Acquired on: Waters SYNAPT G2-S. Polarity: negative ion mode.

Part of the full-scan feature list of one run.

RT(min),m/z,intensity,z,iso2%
6.64,491.262,8.5e2,-,-
6.66,364.187,3.0e3,1,-
6.66,381.191,2.0e3,-,-
6.66,380.974,1.5e3,-,-
6.66,536.266,1.3e3,-,-
6.66,773.384,1.2e3,-,-
6.66,776.405,1.2e3,-,-
6.66,453.270,1.1e3,-,-
6.66,1196.644,9.7e2,-,-
6.66,757.406,9.6e2,-,-
6.66,504.280,8.8e2,-,-
6.66,571.288,8.6e2,-,-
6.67,733.329,7.1e3,1,-
6.67,590.293,5.8e3,1,12
6.67,442.190,3.2e3,-,-
6.67,907.468,3.1e3,-,-
6.67,689.303,2.9e3,-,-
6.67,379.211,2.9e3,-,-
6.67,540.284,2.5e3,1,21
6.67,843.455,2.4e3,1,-
6.67,585.396,1.7e3,-,-
6.67,389.217,1.6e3,-,-
6.67,677.339,1.3e3,-,-
6.67,679.364,1.2e3,-,-
6.67,671.372,1.1e3,-,-
6.67,519.291,1.1e3,-,-
6.67,569.330,1.0e3,-,-
6.67,571.345,9.3e2,-,-
6.67,427.071,8.9e2,-,-
6.69,560.274,6.3e3,1,-
6.69,500.276,2.1e3,-,-
6.69,842.461,2.0e3,-,-
6.69,631.311,2.0e3,1,-
6.69,482.298,1.7e3,-,-
6.69,677.351,1.6e3,-,-
6.69,441.214,1.6e3,-,-
6.69,539.283,1.3e3,-,-
6.69,583.344,1.3e3,-,-
6.69,589.336,1.2e3,-,-
6.69,639.369,1.2e3,-,-
